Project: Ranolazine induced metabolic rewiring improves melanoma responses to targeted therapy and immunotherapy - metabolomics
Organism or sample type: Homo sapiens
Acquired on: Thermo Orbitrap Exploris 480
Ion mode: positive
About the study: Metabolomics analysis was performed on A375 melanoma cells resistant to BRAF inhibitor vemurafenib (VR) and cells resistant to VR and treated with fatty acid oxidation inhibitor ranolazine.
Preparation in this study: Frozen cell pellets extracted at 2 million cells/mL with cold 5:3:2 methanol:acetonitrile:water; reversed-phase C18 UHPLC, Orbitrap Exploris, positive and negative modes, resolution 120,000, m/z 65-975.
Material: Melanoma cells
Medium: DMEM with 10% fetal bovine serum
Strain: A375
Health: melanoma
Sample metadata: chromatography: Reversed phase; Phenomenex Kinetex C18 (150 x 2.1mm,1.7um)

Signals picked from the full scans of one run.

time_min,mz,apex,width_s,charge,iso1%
0.01,141.959,3.6e6,1,-,-
0.01,110.020,3.6e6,1,-,-
0.02,98.512,3.4e7,1,1,0
0.02,154.990,3.5e6,1,-,-
0.03,89.507,3.8e7,1,-,-
0.03,98.512,3.7e7,1,1,0
0.03,113.964,9.1e6,3,-,-
0.03,77.999,2.4e6,4,-,-
0.03,110.020,1.1e7,5,-,-
0.03,99.512,5.2e6,4,-,-
0.03,112.528,2.8e6,5,-,-
0.03,88.509,2.5e6,5,1,6
0.03,287.889,2.2e6,3,-,-
0.03,118.528,1.9e6,3,-,-
0.03,98.512,3.8e7,1,1,0
0.03,141.959,1.7e7,4,1,3
0.03,182.985,1.6e7,4,1,5
0.03,154.990,4.3e6,4,1,4
0.03,159.969,3.2e6,4,-,-
0.03,97.515,2.3e6,3,-,-
0.03,87.004,1.8e6,2,-,-
0.03,98.014,1.1e6,4,-,-
0.03,131.974,1.1e6,5,-,-
0.03,89.008,1.0e6,4,-,-
0.03,139.963,9.6e5,4,-,-
0.03,144.982,8.6e5,7,1,5
0.04,89.507,3.8e7,4,-,-
0.04,99.014,2.4e6,3,-,-
0.05,90.507,2.2e6,2,-,-
0.05,100.510,1.6e6,1,-,-
0.05,98.512,3.0e7,3,-,-
0.06,100.510,1.4e6,1,-,-
0.07,97.515,1.4e6,4,-,-
0.07,90.507,1.3e6,6,-,-
0.08,113.964,5.6e6,2,-,-
0.08,100.510,1.1e6,1,-,-
0.10,98.512,1.5e7,1,-,-
0.10,89.507,1.5e7,1,-,-
0.10,99.513,2.1e6,1,-,-
0.11,98.512,1.7e7,2,-,-
0.12,89.507,1.2e7,3,-,-
0.12,98.512,1.1e7,5,-,-
0.26,89.507,4.3e6,5,-,-
0.26,98.512,4.5e6,3,-,-
0.33,89.507,3.6e6,5,-,-
0.33,98.512,3.6e6,2,-,-
0.34,89.507,3.3e6,1,-,-
0.34,158.961,1.3e6,6,-,-
0.40,98.512,3.0e6,1,-,-
0.41,158.961,1.4e6,9,1,4
0.44,98.512,3.0e6,2,-,-
0.49,98.512,2.7e6,3,-,-
0.49,89.507,2.6e6,6,-,-
0.51,98.512,2.7e6,2,-,-
0.52,159.113,1.5e6,21,-,-
0.54,81.521,1.8e6,10,-,-
0.54,90.526,2.3e6,4,-,-
0.55,158.961,1.4e6,5,-,-
0.57,82.537,3.5e6,1,-,-
0.58,73.532,3.0e6,1,-,-
0.59,82.537,7.6e6,2,1,1
0.59,94.045,2.4e6,2,-,-
0.59,151.035,1.5e6,2,1,5
0.59,83.536,1.2e6,2,-,-
0.59,83.038,1.0e6,2,-,-
0.60,73.532,4.5e6,2,-,-
0.62,158.964,1.5e7,1,-,-
0.62,272.944,1.1e6,2,1,11
0.62,194.115,2.6e6,3,-,-
0.62,180.099,1.3e6,3,1,15
0.63,702.864,1.8e7,2,1,10
0.63,770.851,1.4e7,2,1,12
0.63,838.838,1.1e7,2,1,13
0.63,425.215,8.6e6,3,1,21
0.63,906.826,6.9e6,2,1,14
0.63,668.870,6.4e6,2,1,11
0.63,736.858,6.1e6,2,1,12
0.63,804.845,5.0e6,2,1,13
0.63,600.883,3.3e6,2,1,10
0.63,872.832,3.1e6,2,1,18
0.63,744.844,2.6e6,2,1,14
0.63,710.851,2.5e6,2,1,18
0.63,676.857,2.4e6,2,1,16
0.63,974.814,2.4e6,2,-,-
0.63,812.832,2.2e6,2,1,19
0.63,940.820,2.1e6,2,-,-
0.63,846.825,1.9e6,2,1,14
0.63,718.838,1.8e6,2,1,18
0.63,669.372,1.6e6,2,2,45
0.63,737.359,1.5e6,2,2,49
0.63,703.365,1.4e6,2,-,-
0.63,771.353,1.3e6,1,2,123
0.63,914.813,1.2e6,2,1,25
0.63,365.193,1.1e6,3,1,20
0.63,805.347,1.1e6,2,2,61
0.63,608.869,1.1e6,2,-,-
0.63,635.378,1.0e6,2,1,11
0.63,70.542,1.0e6,2,-,-
0.63,948.807,1.0e6,2,-,-
0.63,839.340,9.8e5,2,2,140
0.63,78.096,9.8e5,1,-,-
0.63,441.189,9.8e5,3,1,19
0.63,203.223,9.3e5,1,-,-
0.63,106.951,9.1e5,1,-,-
0.63,873.334,8.6e5,1,2,66
0.63,226.951,1.0e8,2,1,3
0.63,430.914,2.7e7,2,1,7
0.63,362.926,2.6e7,2,1,5
0.63,498.901,1.9e7,2,1,7
0.63,634.876,1.9e7,2,1,9
0.63,566.889,1.8e7,2,1,9
0.63,294.939,1.1e7,2,1,4
0.63,446.888,3.3e6,2,1,9
0.63,778.838,2.3e6,2,1,15
0.63,514.875,2.2e6,2,-,-
0.63,650.850,1.9e6,2,1,10
0.63,880.819,1.8e6,2,1,19
0.63,642.863,1.7e6,2,1,19
0.63,175.119,1.7e6,2,-,-
0.63,582.863,1.6e6,2,1,11
0.63,786.825,1.4e6,2,1,22
0.63,854.813,1.2e6,2,1,19
0.64,90.977,4.0e7,2,1,1
0.64,158.964,2.5e7,2,1,2
0.64,242.925,8.8e6,2,1,3
0.64,378.900,3.5e6,2,1,6
0.64,310.913,1.8e6,2,-,-
0.64,174.938,1.0e6,2,-,-
0.64,164.930,1.3e7,1,-,-
0.64,232.917,5.7e6,1,-,-
0.64,300.905,5.4e6,1,-,-
0.64,436.880,4.9e6,1,-,-
0.64,322.887,3.7e6,1,-,-
0.64,368.892,3.0e6,1,-,-
0.64,624.847,2.9e6,1,-,-
0.64,254.899,2.5e6,1,-,-
0.65,216.923,2.9e7,1,-,-
0.65,218.920,9.7e6,1,-,-
0.65,420.885,6.5e6,1,-,-
0.65,488.873,4.7e6,1,-,-
0.65,232.897,3.7e6,1,-,-
0.65,290.876,1.7e6,1,-,-
0.65,480.841,1.7e6,1,-,-
0.65,197.101,8.5e5,2,-,-
0.65,265.112,1.1e7,1,1,14
0.65,280.092,8.1e6,1,-,-
0.65,208.891,4.7e6,1,-,-
0.65,264.853,2.6e6,1,-,-
0.65,266.850,2.3e6,1,-,-
0.65,148.935,1.5e6,1,-,-
0.65,222.868,1.2e6,1,-,-
0.65,302.829,1.1e6,1,-,-
0.65,244.871,1.1e6,1,-,-
0.65,188.176,9.8e5,1,-,-
0.66,80.948,2.2e7,1,-,-
0.66,164.930,1.7e7,3,-,-
0.66,82.945,7.8e6,1,-,-
0.66,104.107,6.9e6,1,-,-
0.66,256.821,6.8e6,1,-,-
0.66,222.889,6.1e6,1,-,-
0.66,254.824,4.9e6,1,-,-
0.66,314.779,4.3e6,1,-,-
0.66,280.847,4.2e6,2,-,-
0.66,372.738,3.3e6,1,-,-
0.66,258.818,3.2e6,1,-,-
0.66,196.865,3.0e6,1,-,-
0.66,138.906,2.9e6,2,-,-
0.66,198.862,2.8e6,1,-,-
0.66,282.844,2.6e6,2,-,-
0.66,338.806,2.5e6,2,-,-
0.66,316.776,2.5e6,1,-,-
0.66,180.904,2.5e6,3,-,-
0.66,340.803,2.4e6,2,-,-
0.66,374.735,2.4e6,1,-,-
0.66,312.782,2.4e6,1,-,-
0.66,432.694,2.3e6,1,-,-
0.66,398.762,2.2e6,1,-,-
0.66,456.720,2.1e6,1,-,-
0.66,140.904,2.0e6,1,-,-
0.66,396.765,1.7e6,1,-,-
0.66,370.741,1.7e6,1,-,-
0.66,458.717,1.4e6,1,-,-
0.66,454.723,1.3e6,1,-,-
0.66,324.808,1.2e6,1,-,-
0.66,272.795,1.1e6,1,-,-
0.66,516.676,1.0e6,1,-,-
0.66,400.759,1.0e6,1,-,-
0.66,200.859,9.8e5,1,-,-
0.66,318.773,9.7e5,1,-,-
0.66,238.863,8.9e5,2,-,-
0.66,142.948,8.7e6,2,-,-
0.66,224.886,1.9e6,5,-,-
0.66,258.865,1.4e6,5,-,-
0.66,184.073,1.1e6,1,-,-
0.66,260.862,8.6e5,2,-,-
0.66,137.071,4.2e6,1,1,8
0.66,105.110,1.8e6,1,-,-
0.66,258.110,1.7e6,1,1,8
0.67,148.060,3.7e6,2,1,5
0.67,192.024,1.5e6,2,-,-
0.67,98.984,1.6e7,1,-,-
0.67,132.077,9.9e6,1,1,5
0.67,203.053,1.2e6,1,1,7
0.67,219.048,1.0e6,1,-,-
0.68,297.082,9.6e5,2,-,-
0.68,98.984,1.8e7,3,-,-
0.68,116.071,5.5e6,1,1,5
0.69,118.086,4.2e6,1,1,7
0.69,112.112,1.6e7,1,1,8
0.69,308.091,1.2e7,1,1,11
0.69,132.102,8.8e6,1,1,7
0.69,330.073,5.0e6,1,-,-
0.69,148.043,3.1e6,1,-,-
0.69,136.062,2.8e6,1,-,-
0.69,182.081,2.6e6,1,-,-
0.69,352.055,2.5e6,1,-,-
0.69,159.028,2.2e6,1,-,-
0.69,204.123,2.1e6,1,-,-
0.69,137.046,2.1e6,1,-,-
0.69,79.021,1.9e6,1,-,-
0.69,86.097,1.5e6,1,-,-
0.69,374.037,1.4e6,1,-,-
0.69,215.016,1.2e6,1,-,-
0.69,102.128,1.1e6,1,-,-
0.69,170.081,1.1e6,1,-,-
0.69,291.070,1.0e6,1,-,-
0.69,236.998,9.0e5,1,-,-
0.70,222.889,4.3e6,2,-,-
0.70,173.078,1.3e6,1,-,-
0.70,80.948,8.9e6,2,-,-
0.70,142.948,8.0e6,1,-,-
0.70,217.105,1.5e6,2,-,-
0.70,216.923,1.2e6,2,-,-
0.70,166.086,9.5e5,1,1,10
0.71,222.889,4.4e6,1,-,-
0.71,342.847,1.5e6,5,-,-
0.71,320.866,1.3e6,5,-,-
0.71,284.889,1.1e6,5,-,-
0.72,98.984,1.6e7,1,-,-
0.72,262.907,4.3e6,5,-,-
0.73,382.866,1.3e6,3,-,-
0.73,98.984,2.3e7,1,-,-
0.73,159.113,1.2e6,5,-,-
0.75,308.091,4.1e6,2,1,12
0.75,268.104,1.9e6,1,1,11
0.75,330.073,1.0e6,2,1,10
0.76,98.984,2.6e7,2,1,0
0.76,112.112,2.8e6,2,1,7
0.76,282.279,1.6e6,89,1,19
0.76,256.264,1.1e6,85,-,-
0.77,79.021,1.1e6,3,-,-
0.77,148.043,1.1e6,2,-,-
0.77,343.212,9.7e5,85,-,-
0.77,182.081,9.5e5,3,1,9
0.77,137.046,9.3e5,3,1,5
0.84,172.977,9.0e5,12,1,4
0.85,308.091,1.4e6,3,1,12
0.85,159.113,1.4e6,19,-,-
0.89,132.102,3.6e6,12,1,6
0.94,89.507,1.6e6,13,-,-
1.01,90.526,2.0e6,14,-,-
1.04,89.507,1.7e6,4,-,-
1.05,81.521,1.6e6,16,-,-
1.05,158.003,9.6e5,14,-,-
1.07,89.507,1.6e6,1,-,-
1.07,90.526,2.0e6,3,-,-
1.07,81.521,1.5e6,1,-,-
1.11,98.512,1.9e6,45,-,-
1.14,89.507,1.7e6,12,-,-
1.14,90.526,2.1e6,3,-,-
1.21,166.086,1.4e6,13,-,-
1.25,159.113,1.5e6,24,-,-
1.27,90.526,2.2e6,6,-,-
1.27,81.521,1.8e6,14,-,-
1.31,89.507,1.7e6,7,-,-
1.31,90.526,2.1e6,6,-,-
1.38,166.086,1.4e6,6,-,-
1.38,297.082,9.1e5,50,-,-
1.39,81.521,1.7e6,4,-,-
1.41,166.086,1.6e6,2,1,10
1.42,158.961,8.6e5,28,-,-
1.42,90.526,2.3e6,2,-,-
1.43,81.521,1.8e6,22,-,-
1.43,166.086,1.8e6,4,-,-
1.44,158.003,1.1e6,24,-,-
1.47,90.526,2.3e6,4,-,-
1.50,158.003,1.2e6,13,-,-
1.54,89.507,1.8e6,16,-,-
1.55,90.526,2.2e6,3,-,-
1.55,131.118,8.7e5,71,-,-
1.57,98.512,1.9e6,2,-,-
1.59,90.526,1.9e6,2,-,-
1.60,159.113,1.5e6,13,-,-
1.61,98.512,1.7e6,2,-,-
1.64,90.526,1.8e6,9,-,-
1.69,158.961,9.5e5,21,-,-
1.70,80.050,2.3e6,5,-,-
1.74,80.050,2.2e6,2,-,-
1.75,80.050,2.5e6,1,-,-
1.77,205.097,6.8e6,1,1,12
1.77,188.071,4.5e6,1,1,12
1.81,335.106,1.2e6,1,1,15
1.81,293.100,8.9e5,2,1,16
1.82,241.204,4.5e6,1,2,30
1.83,425.215,1.9e6,15,-,-
1.83,215.125,1.1e6,2,1,10
1.84,80.050,4.8e6,1,-,-
1.84,111.020,3.2e6,2,-,-
1.85,342.264,5.9e6,1,1,21
1.86,80.050,5.8e6,2,-,-
1.86,89.507,2.1e6,9,-,-
1.87,99.512,1.1e6,4,-,-
1.87,172.133,2.5e6,81,1,9
1.87,194.115,9.3e5,3,1,9
1.88,353.117,2.5e6,2,1,17
1.88,112.018,2.0e6,4,-,-
1.88,111.020,5.1e6,3,-,-
1.89,110.020,3.9e6,5,-,-
1.89,273.167,1.1e6,2,1,13
1.89,137.133,1.1e6,2,1,12
1.89,329.160,9.9e5,85,-,-
1.90,403.233,8.0e6,87,1,22
1.90,243.088,6.4e6,2,1,13
1.90,246.243,2.3e6,1,1,13
1.90,202.217,1.3e6,1,1,12
1.92,80.050,8.1e6,6,-,-
1.92,89.507,2.9e6,4,-,-
1.94,185.115,2.7e6,2,1,9
1.94,163.133,1.9e6,2,1,8
1.94,367.209,9.5e5,2,1,18
1.95,89.507,3.4e6,2,-,-
1.97,274.274,9.5e6,1,1,17
1.98,230.248,4.2e6,2,1,14
1.98,89.507,4.0e6,2,-,-
1.98,455.168,1.3e6,1,1,26
1.98,318.300,9.0e5,2,1,18
1.98,80.050,9.8e6,1,-,-
1.98,496.340,8.8e5,3,-,-
1.98,244.191,2.4e6,2,1,14
1.98,226.180,2.1e6,2,1,13
1.98,405.285,1.3e6,2,1,25
1.98,288.253,1.3e6,2,1,16
1.99,427.267,3.7e6,2,1,22
1.99,272.258,2.4e6,1,1,17
1.99,387.274,1.6e6,2,1,22
1.99,113.964,1.2e6,11,-,-
1.99,154.990,1.6e6,25,1,4
2.00,80.050,1.2e7,6,-,-
2.00,98.512,3.3e6,13,-,-
2.01,110.020,8.7e6,6,-,-
2.02,397.105,6.7e6,3,1,27
2.02,129.055,3.7e6,1,1,12
2.02,402.191,9.4e6,1,1,26
2.02,227.551,2.6e6,3,2,25
2.02,443.218,1.4e6,1,-,-
2.02,91.055,9.1e5,1,-,-
2.02,359.149,2.3e8,2,1,22
2.02,376.175,2.1e8,2,1,22
2.02,381.131,1.2e8,2,1,22
2.02,447.180,8.8e7,1,1,29
2.02,734.317,2.9e7,2,1,46
2.02,165.076,2.2e7,2,1,6
2.02,739.273,2.2e7,2,1,44
2.02,341.138,2.0e7,2,1,23
2.02,253.107,1.4e7,2,1,13
2.02,438.191,1.2e7,2,1,29
2.02,147.065,9.4e6,2,1,7
2.02,129.055,6.1e6,1,1,7
2.02,744.251,5.9e6,2,2,105
2.02,565.179,5.4e6,2,2,65
2.02,388.176,5.1e6,2,1,22
2.02,91.054,4.7e6,1,1,6
2.02,235.096,4.6e6,2,1,17
2.02,404.207,4.5e6,2,1,24
2.02,271.118,4.2e6,2,1,17
2.02,251.091,3.3e6,2,1,17
2.02,267.086,3.2e6,2,1,12
2.02,406.186,2.9e6,2,1,15
2.02,183.086,2.0e6,2,1,8
2.02,248.064,1.8e6,3,2,26
2.02,357.133,1.7e6,1,-,-
2.02,81.591,1.6e6,2,-,-
2.02,227.408,1.4e6,2,-,-
2.02,107.049,1.2e6,2,-,-
2.02,701.559,1.2e6,9,1,41
2.02,111.044,1.1e6,2,-,-
2.02,249.076,1.0e6,2,-,-
2.02,416.207,1.0e6,1,1,32
2.02,774.601,9.3e5,11,-,-
2.02,69.033,9.3e5,2,-,-
2.02,441.202,9.1e5,1,-,-
2.02,418.186,8.8e5,2,1,26
2.03,230.248,1.6e6,2,-,-
2.03,227.410,1.3e6,1,-,-
2.03,755.247,1.2e6,3,1,45
2.03,82.142,1.1e6,2,-,-
2.03,386.108,3.5e6,3,2,56
2.03,343.296,1.6e6,2,1,21
2.04,295.227,1.9e6,2,1,20
2.04,675.544,1.0e6,9,-,-
